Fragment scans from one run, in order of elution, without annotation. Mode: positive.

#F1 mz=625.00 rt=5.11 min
84.960: 86; 91.055: 61; 112.112: 112; 136.062: 58; 147.044: 92; 149.024: 71; 184.074: 51; 201.047: 70; 207.066: 54; 279.094: 85; 303.167: 68; 307.152: 86; 311.184: 130; 323.148: 99; 333.179: 124; 355.137: 57; 362.290: 78; 365.193: 200; 367.209: 320; 368.212: 64; 383.202: 96; 405.190: 73; 405.243: 52; 423.234: 68; 428.230: 69; 441.244: 87; 504.184: 191; 563.378: 314; 564.380: 90; 575.365: 57; 597.346: 999; 598.349: 278; 599.352: 63; 611.325: 213; 612.327: 58; 613.323: 74

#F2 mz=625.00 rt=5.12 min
84.960: 53; 112.112: 71; 133.086: 49; 136.063: 41; 147.044: 55; 149.024: 54; 201.047: 48; 279.093: 53; 303.167: 55; 307.153: 58; 311.183: 54; 323.148: 51; 333.179: 57; 355.137: 53; 362.290: 42; 365.194: 114; 367.209: 262; 368.213: 50; 383.201: 73; 405.191: 44; 423.234: 41; 428.229: 90; 441.246: 69; 504.185: 194; 505.190: 44; 563.378: 249; 564.381: 76; 575.363: 56; 597.346: 999; 598.349: 272; 599.352: 63; 611.324: 166; 612.329: 45; 613.325: 73

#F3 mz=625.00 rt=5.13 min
84.960: 49; 112.112: 60; 133.087: 52; 147.045: 43; 149.024: 58; 201.048: 47; 279.093: 49; 303.168: 58; 307.152: 54; 311.184: 47; 355.137: 73; 365.194: 92; 367.209: 248; 368.212: 44; 383.204: 70; 427.265: 40; 428.231: 119; 428.732: 45; 441.246: 76; 450.293: 41; 504.184: 265; 505.187: 68; 563.378: 252; 564.381: 74; 575.363: 56; 597.345: 999; 598.349: 271; 599.350: 60; 611.325: 187; 612.328: 50; 613.325: 81

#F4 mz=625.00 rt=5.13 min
84.960: 68; 112.113: 77; 121.029: 45; 133.087: 81; 149.024: 94; 201.047: 60; 208.170: 59; 226.161: 55; 278.137: 47; 279.093: 58; 303.168: 59; 307.153: 82; 311.184: 80; 325.285: 53; 355.136: 118; 365.194: 139; 367.209: 305; 368.213: 62; 383.202: 113; 427.267: 69; 428.230: 240; 428.731: 91; 441.245: 117; 450.292: 108; 473.200: 61; 504.184: 383; 505.186: 92; 563.377: 350; 564.381: 104; 575.362: 56; 597.345: 999; 598.349: 268; 599.350: 58; 611.324: 261; 612.327: 73; 613.328: 108

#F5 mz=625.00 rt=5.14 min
84.960: 103; 91.055: 82; 112.113: 120; 133.086: 114; 149.024: 130; 201.047: 89; 208.170: 178; 226.177: 108; 279.094: 99; 307.152: 142; 311.184: 180; 325.285: 152; 355.138: 118; 365.193: 243; 367.209: 425; 368.213: 88; 369.222: 74; 383.204: 157; 405.245: 74; 427.267: 140; 428.230: 599; 428.732: 230; 429.232: 89; 441.247: 195; 450.293: 295; 473.201: 94; 481.275: 76; 504.185: 430; 505.188: 104; 563.378: 502; 564.381: 143; 597.346: 999; 598.350: 265; 611.325: 422; 612.329: 113; 613.332: 175

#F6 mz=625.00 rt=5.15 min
84.960: 154; 91.054: 103; 112.113: 157; 133.087: 187; 149.023: 115; 201.048: 130; 208.170: 362; 226.180: 199; 243.207: 131; 279.094: 158; 307.153: 190; 311.183: 343; 325.285: 371; 365.194: 405; 367.209: 542; 368.213: 126; 383.202: 205; 405.246: 106; 425.223: 121; 427.267: 183; 428.231: 910; 428.732: 379; 429.233: 126; 441.246: 259; 450.294: 625; 451.298: 155; 481.276: 109; 504.185: 295; 563.378: 548; 564.382: 164; 569.316: 110; 597.346: 999; 598.350: 277; 611.326: 518; 612.329: 140; 613.335: 211

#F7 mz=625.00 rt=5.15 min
84.960: 138; 91.055: 86; 112.112: 143; 133.087: 113; 201.047: 122; 208.170: 441; 226.178: 228; 243.207: 149; 279.094: 116; 307.152: 157; 311.183: 363; 325.285: 435; 326.288: 90; 365.193: 458; 366.199: 92; 367.208: 461; 368.213: 86; 383.201: 153; 405.245: 118; 427.267: 134; 428.230: 567; 428.731: 206; 435.218: 93; 441.246: 234; 450.294: 632; 451.297: 131; 481.275: 120; 504.185: 110; 563.378: 404; 564.381: 104; 581.313: 99; 597.346: 999; 598.349: 275; 611.325: 394; 612.329: 95; 613.334: 171

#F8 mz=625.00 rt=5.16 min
84.960: 105; 91.054: 70; 112.113: 94; 184.074: 81; 201.048: 87; 208.170: 271; 226.162: 69; 226.180: 127; 243.207: 89; 279.094: 101; 307.153: 107; 311.184: 223; 325.285: 266; 365.193: 420; 366.199: 87; 367.209: 305; 368.212: 61; 383.205: 89; 405.245: 87; 427.267: 89; 428.232: 217; 428.732: 79; 435.219: 71; 441.246: 149; 450.294: 337; 451.298: 81; 481.275: 110; 563.378: 267; 564.381: 82; 581.316: 92; 597.346: 999; 598.350: 281; 599.353: 67; 611.324: 306; 612.330: 88; 613.330: 95

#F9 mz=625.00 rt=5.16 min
84.960: 76; 91.055: 51; 112.113: 89; 133.086: 46; 184.073: 54; 189.102: 47; 201.047: 58; 208.170: 114; 226.159: 60; 226.180: 49; 279.094: 71; 307.154: 68; 311.183: 110; 325.285: 117; 365.193: 337; 366.198: 70; 367.208: 228; 368.212: 48; 383.203: 70; 404.252: 52; 405.246: 68; 427.267: 69; 428.231: 66; 441.245: 88; 450.293: 139; 463.324: 63; 481.276: 83; 563.377: 163; 564.381: 45; 581.316: 68; 597.346: 999; 598.349: 263; 599.352: 53; 611.325: 237; 612.330: 65; 613.324: 66

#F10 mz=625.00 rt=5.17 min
84.960: 64; 112.112: 66; 133.086: 40; 201.047: 46; 226.161: 74; 279.093: 53; 307.155: 48; 311.182: 41; 365.193: 216; 366.196: 45; 367.209: 227; 368.211: 44; 383.204: 57; 404.251: 42; 405.247: 53; 427.266: 60; 441.245: 65; 450.293: 46; 463.325: 71; 481.275: 68; 563.378: 88; 581.314: 53; 597.345: 999; 598.350: 275; 599.351: 59; 611.325: 219; 612.329: 69; 613.320: 67

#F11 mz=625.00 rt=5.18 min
84.960: 66; 112.113: 70; 133.087: 43; 201.047: 59; 211.136: 40; 226.159: 96; 238.159: 47; 279.094: 62; 313.163: 54; 365.193: 144; 367.209: 304; 368.213: 54; 379.212: 41; 383.161: 40; 383.182: 43; 383.205: 62; 405.245: 52; 425.214: 43; 427.267: 63; 441.247: 66; 463.326: 97; 481.275: 71; 563.377: 46; 581.315: 49; 597.346: 999; 598.349: 258; 599.351: 59; 611.325: 265; 612.329: 73; 613.323: 68

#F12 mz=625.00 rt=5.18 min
84.960: 104; 91.055: 74; 105.071: 52; 112.113: 110; 121.030: 52; 133.086: 55; 136.064: 66; 184.074: 61; 201.047: 104; 211.138: 50; 226.160: 158; 238.160: 104; 279.094: 101; 313.164: 69; 343.173: 52; 365.193: 136; 367.209: 579; 368.213: 117; 383.171: 167; 383.206: 80; 405.247: 58; 425.216: 85; 427.266: 98; 439.229: 51; 441.246: 131; 463.325: 145; 481.276: 119; 523.308: 51; 560.211: 60; 581.315: 74; 597.346: 999; 598.350: 271; 599.352: 57; 611.325: 408; 612.330: 124; 613.323: 85

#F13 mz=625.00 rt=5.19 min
84.960: 186; 91.054: 104; 105.070: 78; 112.113: 173; 136.063: 99; 201.047: 142; 210.129: 81; 211.139: 81; 226.159: 359; 238.159: 202; 279.095: 155; 313.163: 80; 331.208: 93; 343.173: 117; 349.202: 78; 365.193: 142; 367.209: 999; 368.212: 193; 379.211: 105; 383.168: 189; 383.209: 112; 405.188: 96; 405.243: 79; 425.215: 109; 427.267: 146; 441.246: 211; 463.324: 183; 481.276: 184; 551.303: 80; 560.212: 76; 581.313: 88; 597.345: 802; 598.348: 215; 611.324: 530; 612.329: 159; 613.326: 86

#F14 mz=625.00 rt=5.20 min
84.960: 189; 91.055: 137; 105.071: 92; 112.112: 191; 120.082: 87; 121.029: 85; 136.062: 86; 184.074: 83; 201.046: 179; 210.128: 97; 226.159: 481; 227.164: 97; 238.159: 255; 279.094: 186; 331.207: 114; 343.172: 186; 349.196: 95; 365.195: 150; 367.209: 999; 368.212: 192; 369.220: 87; 379.210: 140; 383.172: 203; 383.205: 107; 405.190: 105; 423.236: 105; 427.268: 116; 441.246: 232; 463.324: 108; 481.277: 209; 551.305: 94; 581.314: 86; 597.345: 351; 598.350: 91; 611.324: 412; 612.327: 121

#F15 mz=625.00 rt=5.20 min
84.960: 215; 91.055: 160; 105.070: 94; 112.113: 198; 131.086: 110; 136.062: 111; 152.059: 95; 184.074: 94; 201.048: 198; 210.127: 102; 226.159: 579; 227.165: 105; 238.159: 320; 279.095: 211; 295.238: 95; 331.208: 148; 343.173: 167; 349.197: 121; 365.194: 166; 367.209: 999; 368.213: 211; 369.222: 110; 379.209: 153; 381.188: 98; 383.203: 141; 405.187: 134; 423.234: 95; 427.266: 93; 439.229: 102; 441.244: 240; 461.237: 132; 481.276: 244; 551.304: 101; 563.375: 131; 597.348: 125; 611.323: 250

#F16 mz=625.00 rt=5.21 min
84.960: 320; 91.055: 210; 105.070: 135; 112.113: 259; 114.091: 136; 131.085: 147; 136.064: 184; 182.082: 250; 184.074: 133; 201.048: 266; 226.160: 774; 227.163: 179; 238.159: 428; 264.160: 275; 267.162: 148; 279.094: 284; 295.239: 143; 331.208: 235; 343.172: 148; 349.199: 140; 365.193: 208; 367.209: 999; 368.211: 223; 369.223: 201; 379.209: 258; 383.206: 166; 405.189: 164; 418.147: 171; 423.237: 149; 439.231: 163; 441.247: 394; 461.237: 250; 481.276: 295; 551.306: 164; 563.377: 272; 611.325: 183

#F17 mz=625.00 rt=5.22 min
77.039: 223; 79.055: 227; 81.070: 204; 83.086: 317; 84.960: 999; 86.097: 201; 91.055: 380; 100.113: 207; 105.070: 193; 112.112: 436; 114.092: 210; 182.083: 664; 201.047: 304; 226.160: 984; 238.160: 506; 264.160: 779; 265.158: 200; 279.095: 331; 307.153: 238; 308.223: 243; 319.240: 313; 331.210: 464; 349.201: 199; 365.195: 252; 367.210: 840; 369.225: 237; 379.210: 302; 383.205: 232; 405.191: 235; 418.150: 278; 439.233: 197; 441.247: 531; 450.243: 287; 461.239: 294; 481.276: 327; 563.379: 497

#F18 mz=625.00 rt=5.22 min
84.960: 320; 91.055: 190; 112.113: 292; 136.062: 170; 137.072: 280; 150.031: 215; 167.059: 199; 182.082: 985; 201.047: 282; 210.128: 167; 226.160: 837; 237.159: 213; 238.160: 396; 264.160: 999; 265.160: 250; 279.094: 310; 290.212: 233; 307.152: 213; 308.223: 218; 319.238: 524; 331.210: 547; 349.199: 181; 365.193: 222; 367.210: 528; 369.225: 209; 379.210: 350; 383.201: 210; 418.148: 186; 439.231: 172; 441.245: 510; 450.245: 524; 450.745: 206; 461.238: 231; 481.276: 318; 563.378: 569; 564.382: 179

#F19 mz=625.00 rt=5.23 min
84.960: 196; 91.055: 113; 112.113: 172; 136.063: 130; 137.070: 264; 150.032: 207; 167.059: 169; 182.082: 977; 201.048: 187; 226.160: 436; 237.160: 195; 238.160: 225; 264.160: 999; 265.162: 178; 279.094: 180; 290.212: 115; 307.153: 178; 308.223: 140; 319.239: 573; 331.209: 392; 349.197: 123; 365.195: 156; 367.210: 252; 369.226: 117; 379.209: 190; 383.206: 167; 405.190: 114; 423.237: 109; 439.232: 111; 441.246: 318; 450.244: 643; 450.746: 253; 477.266: 116; 481.278: 181; 551.303: 118; 563.378: 396

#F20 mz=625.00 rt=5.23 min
84.960: 156; 91.055: 79; 112.113: 144; 133.086: 146; 136.064: 96; 137.071: 208; 150.032: 209; 167.059: 195; 182.082: 893; 183.085: 81; 201.047: 133; 226.160: 272; 237.160: 169; 238.160: 127; 264.160: 999; 265.163: 183; 279.095: 144; 307.152: 147; 319.239: 508; 320.240: 116; 331.210: 261; 349.200: 93; 365.194: 92; 367.209: 172; 379.210: 136; 383.204: 145; 405.190: 91; 441.247: 186; 450.244: 736; 450.745: 284; 451.245: 115; 481.278: 129; 551.306: 94; 563.378: 360; 564.382: 99; 569.308: 82

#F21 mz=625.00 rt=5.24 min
84.960: 137; 89.060: 96; 91.054: 91; 112.113: 120; 133.087: 187; 137.071: 240; 150.031: 182; 167.059: 163; 177.113: 93; 182.082: 893; 183.086: 92; 201.047: 137; 226.159: 215; 237.160: 194; 238.159: 133; 264.160: 999; 265.164: 193; 279.093: 130; 307.153: 142; 319.238: 583; 320.241: 115; 331.209: 220; 365.194: 96; 367.208: 190; 379.209: 126; 383.204: 130; 441.246: 186; 450.243: 991; 450.745: 414; 451.246: 151; 481.277: 106; 563.377: 413; 564.380: 120; 569.308: 91; 613.340: 90; 619.390: 119

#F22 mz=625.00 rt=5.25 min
84.960: 144; 89.060: 101; 112.113: 128; 133.088: 203; 137.071: 331; 150.032: 140; 167.059: 139; 177.113: 104; 182.082: 640; 201.047: 130; 226.160: 204; 237.160: 262; 238.159: 144; 264.160: 768; 265.165: 147; 279.094: 146; 307.152: 132; 319.239: 769; 320.241: 168; 331.209: 317; 367.209: 278; 379.209: 124; 383.205: 127; 389.213: 99; 441.246: 236; 447.236: 109; 450.244: 999; 450.745: 391; 451.247: 133; 457.233: 104; 481.276: 106; 563.378: 382; 564.382: 112; 569.305: 98; 613.340: 98; 619.390: 184

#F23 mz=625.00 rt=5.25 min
84.960: 134; 91.055: 86; 112.113: 122; 133.088: 154; 136.063: 77; 137.071: 408; 155.081: 99; 177.113: 78; 182.082: 305; 184.073: 80; 201.047: 115; 219.150: 83; 226.160: 170; 237.159: 303; 238.161: 150; 264.160: 401; 265.165: 77; 279.094: 118; 290.212: 74; 307.153: 111; 308.223: 96; 319.239: 999; 320.241: 199; 331.209: 417; 367.209: 335; 379.210: 115; 383.203: 105; 405.190: 75; 441.245: 230; 450.244: 575; 450.745: 223; 451.245: 77; 457.231: 110; 481.275: 76; 563.377: 211; 619.389: 181

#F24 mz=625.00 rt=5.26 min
84.960: 110; 112.113: 110; 133.086: 83; 136.065: 84; 137.071: 386; 155.081: 102; 182.081: 106; 201.047: 99; 219.148: 84; 224.144: 73; 226.159: 154; 237.160: 298; 238.161: 140; 264.159: 212; 279.094: 105; 290.212: 270; 308.222: 374; 309.225: 74; 319.239: 999; 320.241: 207; 331.209: 504; 332.212: 73; 351.216: 75; 367.209: 385; 368.214: 84; 379.208: 91; 383.206: 71; 427.267: 82; 441.246: 196; 450.245: 253; 450.746: 96; 457.233: 100; 481.278: 76; 563.378: 105; 587.301: 73; 619.391: 108

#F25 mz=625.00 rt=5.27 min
84.960: 106; 91.054: 65; 112.112: 98; 137.071: 297; 155.082: 69; 184.074: 65; 201.047: 101; 219.149: 65; 224.143: 69; 226.159: 156; 237.160: 235; 238.160: 135; 262.217: 99; 264.159: 116; 279.094: 115; 290.212: 737; 291.213: 158; 308.222: 999; 309.225: 196; 319.238: 779; 320.241: 160; 331.209: 580; 332.212: 97; 351.219: 77; 365.192: 62; 367.209: 373; 368.213: 79; 369.224: 79; 379.208: 77; 383.201: 67; 427.266: 122; 441.246: 166; 450.243: 78; 481.277: 86; 587.304: 97; 619.393: 67

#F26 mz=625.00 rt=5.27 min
84.960: 61; 112.112: 52; 136.072: 56; 137.071: 91; 179.130: 53; 201.048: 55; 224.143: 47; 226.159: 76; 237.159: 67; 238.160: 65; 262.217: 92; 279.094: 61; 290.212: 703; 291.215: 151; 308.222: 999; 309.226: 190; 319.238: 223; 320.241: 43; 331.210: 332; 332.212: 50; 349.199: 41; 351.219: 45; 367.209: 166; 369.222: 59; 427.267: 74; 441.246: 67; 481.276: 51; 587.302: 70

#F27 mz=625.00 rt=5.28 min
84.960: 45; 112.112: 46; 136.075: 40; 137.072: 41; 179.130: 52; 184.074: 41; 201.047: 46; 226.159: 57; 238.160: 56; 262.218: 104; 279.094: 47; 290.212: 718; 291.215: 141; 308.223: 999; 309.225: 190; 319.238: 85; 331.209: 310; 332.213: 42; 367.209: 121; 369.224: 51; 427.267: 51; 441.248: 44; 481.277: 41; 587.303: 75

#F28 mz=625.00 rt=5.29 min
84.960: 67; 112.112: 63; 179.131: 55; 184.074: 56; 201.047: 57; 226.159: 82; 238.159: 93; 262.217: 84; 279.094: 72; 290.212: 705; 291.215: 134; 308.223: 999; 309.226: 195; 319.239: 58; 331.210: 459; 332.212: 65; 349.198: 45; 367.209: 149; 369.224: 60; 427.267: 45; 441.246: 42; 481.276: 56; 513.267: 81; 587.303: 104

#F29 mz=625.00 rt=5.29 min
84.960: 124; 91.054: 67; 104.107: 60; 112.113: 105; 136.064: 87; 184.074: 110; 201.048: 101; 210.128: 65; 226.160: 187; 238.160: 241; 262.218: 99; 279.094: 114; 290.212: 667; 291.214: 142; 303.167: 57; 308.222: 991; 309.226: 176; 319.239: 55; 331.209: 999; 332.213: 152; 349.198: 87; 362.318: 86; 365.193: 72; 367.209: 278; 368.213: 61; 369.224: 92; 413.181: 88; 423.236: 58; 441.246: 79; 481.277: 89; 513.266: 113; 563.376: 62; 564.273: 62; 570.340: 55; 587.301: 150; 619.391: 74

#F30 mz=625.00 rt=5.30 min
84.960: 106; 91.055: 67; 112.113: 100; 133.086: 63; 136.064: 68; 184.074: 93; 201.047: 94; 210.129: 66; 211.137: 55; 226.159: 181; 238.159: 240; 239.162: 53; 279.094: 95; 290.212: 239; 308.222: 337; 309.225: 63; 331.210: 999; 332.213: 155; 349.198: 82; 362.316: 127; 365.193: 65; 367.209: 350; 368.212: 71; 369.225: 86; 413.181: 89; 418.306: 52; 423.236: 68; 441.247: 98; 444.321: 58; 481.279: 70; 513.266: 63; 563.376: 90; 564.271: 73; 587.302: 116; 590.260: 50; 619.390: 81

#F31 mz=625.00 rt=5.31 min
84.960: 115; 91.054: 65; 105.070: 58; 112.112: 97; 121.102: 53; 133.086: 59; 136.063: 62; 184.073: 116; 201.048: 101; 211.134: 54; 226.160: 183; 238.159: 248; 279.094: 102; 290.211: 77; 308.222: 106; 331.209: 999; 332.213: 163; 349.196: 71; 362.316: 167; 365.195: 64; 367.209: 639; 368.213: 129; 369.223: 100; 413.180: 73; 418.304: 81; 423.235: 63; 441.246: 127; 444.322: 74; 449.270: 56; 464.309: 81; 481.277: 73; 542.288: 56; 563.378: 147; 564.271: 103; 587.303: 110; 619.390: 86

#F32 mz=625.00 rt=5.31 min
84.960: 121; 91.054: 73; 105.070: 61; 112.112: 100; 133.085: 64; 136.063: 67; 184.074: 156; 201.047: 85; 226.159: 165; 230.191: 69; 238.159: 251; 279.094: 107; 325.126: 67; 329.192: 57; 331.209: 915; 332.213: 143; 349.198: 76; 362.317: 149; 365.193: 66; 367.209: 999; 368.213: 196; 369.221: 104; 383.177: 53; 405.189: 61; 418.306: 101; 423.236: 75; 441.245: 126; 444.323: 59; 449.273: 55; 464.309: 76; 472.255: 67; 481.275: 69; 563.377: 199; 564.270: 83; 587.303: 99; 619.392: 65

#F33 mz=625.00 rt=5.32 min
84.960: 100; 91.054: 68; 105.070: 51; 112.112: 74; 133.087: 61; 136.062: 54; 184.074: 168; 201.047: 83; 226.159: 179; 230.191: 71; 238.159: 191; 279.094: 81; 325.126: 63; 329.195: 62; 331.210: 708; 332.214: 119; 349.199: 60; 362.317: 65; 365.195: 52; 367.209: 999; 368.213: 186; 369.221: 82; 405.189: 55; 418.305: 74; 423.235: 53; 441.246: 81; 449.272: 57; 464.309: 77; 472.257: 166; 472.758: 66; 481.276: 62; 563.378: 166; 564.382: 45; 587.302: 76; 598.298: 67; 620.282: 44

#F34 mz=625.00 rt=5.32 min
84.960: 115; 91.054: 80; 105.070: 58; 112.112: 88; 133.087: 70; 184.073: 153; 201.047: 120; 226.159: 274; 230.191: 77; 238.159: 177; 279.094: 109; 325.125: 64; 329.193: 66; 331.209: 899; 332.213: 139; 349.199: 75; 365.194: 67; 367.209: 999; 368.213: 208; 369.220: 104; 405.189: 62; 418.308: 59; 423.234: 72; 425.250: 65; 441.246: 66; 449.273: 58; 451.280: 69; 464.308: 101; 469.243: 63; 472.257: 347; 472.758: 144; 481.277: 67; 563.377: 211; 564.382: 61; 587.305: 114; 598.299: 66

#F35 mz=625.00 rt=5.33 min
84.960: 142; 91.055: 83; 112.113: 104; 114.092: 80; 133.087: 97; 136.062: 71; 184.074: 136; 201.047: 110; 226.160: 409; 230.190: 77; 238.159: 173; 279.094: 120; 329.195: 84; 331.209: 999; 332.213: 156; 349.199: 75; 365.194: 73; 367.209: 921; 368.212: 168; 369.222: 133; 417.311: 79; 423.234: 94; 425.250: 125; 449.272: 77; 451.279: 101; 452.131: 66; 464.310: 130; 469.245: 121; 472.256: 682; 472.758: 261; 473.259: 111; 479.247: 65; 481.277: 96; 563.377: 245; 564.381: 68; 587.304: 159

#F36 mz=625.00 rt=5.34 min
84.960: 130; 91.054: 90; 112.113: 110; 114.092: 76; 133.086: 105; 136.062: 71; 184.074: 92; 201.047: 107; 226.159: 354; 238.159: 151; 279.094: 103; 329.192: 86; 331.209: 868; 332.213: 130; 349.196: 67; 367.209: 740; 368.212: 151; 369.223: 128; 417.312: 106; 423.234: 81; 425.251: 190; 442.318: 73; 449.271: 85; 451.276: 80; 452.132: 101; 464.308: 108; 469.245: 165; 472.256: 999; 472.758: 436; 473.259: 149; 479.244: 78; 480.243: 77; 481.279: 106; 563.377: 189; 587.303: 162; 613.337: 68

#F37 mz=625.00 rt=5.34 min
84.960: 144; 91.054: 115; 112.113: 126; 133.086: 110; 136.062: 80; 201.047: 142; 226.160: 286; 238.160: 158; 279.094: 146; 329.194: 102; 331.209: 667; 332.214: 111; 349.199: 83; 365.194: 79; 367.209: 660; 368.213: 112; 369.223: 111; 417.312: 96; 423.234: 85; 425.252: 199; 431.224: 87; 441.246: 76; 449.272: 88; 452.133: 92; 464.310: 84; 469.244: 153; 472.257: 999; 472.759: 429; 473.259: 139; 479.247: 112; 480.242: 108; 481.278: 127; 563.378: 137; 587.303: 202; 603.260: 71; 613.336: 87

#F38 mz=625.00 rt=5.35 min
84.960: 240; 91.054: 156; 105.071: 119; 112.113: 246; 133.087: 146; 136.063: 135; 201.047: 225; 226.159: 348; 230.190: 115; 238.159: 347; 279.094: 253; 321.169: 124; 329.194: 164; 331.210: 850; 365.192: 129; 367.209: 941; 368.213: 195; 369.222: 124; 387.201: 118; 423.235: 134; 425.251: 234; 431.225: 221; 441.250: 134; 449.272: 127; 469.244: 151; 472.256: 999; 472.759: 401; 473.259: 156; 479.247: 247; 480.241: 115; 481.278: 178; 505.263: 171; 563.380: 162; 587.303: 311; 603.265: 191; 613.331: 119

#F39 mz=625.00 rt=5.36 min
84.960: 324; 91.054: 203; 105.070: 162; 112.113: 319; 133.086: 166; 136.063: 187; 184.074: 163; 201.047: 317; 223.136: 174; 226.160: 435; 230.192: 203; 238.160: 595; 240.175: 243; 279.095: 361; 321.168: 213; 329.193: 198; 331.209: 952; 349.199: 197; 365.195: 208; 367.209: 999; 368.214: 203; 387.201: 242; 412.250: 169; 423.233: 182; 425.251: 219; 431.226: 277; 441.245: 179; 449.274: 149; 472.256: 620; 472.759: 286; 479.248: 300; 481.278: 275; 505.261: 276; 563.378: 250; 587.303: 394; 603.263: 258

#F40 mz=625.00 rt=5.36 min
84.960: 419; 91.055: 230; 105.071: 183; 112.113: 401; 133.087: 211; 136.063: 205; 184.073: 183; 201.048: 354; 210.129: 218; 223.136: 220; 226.160: 632; 230.191: 254; 238.159: 842; 239.163: 186; 240.175: 344; 255.244: 236; 279.095: 387; 321.168: 287; 329.195: 215; 331.210: 890; 349.199: 277; 365.195: 231; 367.209: 999; 368.212: 221; 369.223: 207; 387.201: 468; 423.237: 210; 431.226: 221; 441.246: 197; 472.257: 299; 479.247: 215; 481.277: 237; 505.263: 261; 563.378: 392; 587.304: 383; 603.264: 325

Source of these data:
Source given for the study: cover crops
Material: root exudate
Method: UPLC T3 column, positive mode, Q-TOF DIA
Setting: hydroponic
Dataset: CoverCrop RootExudates LCMS/MS DIA
Repository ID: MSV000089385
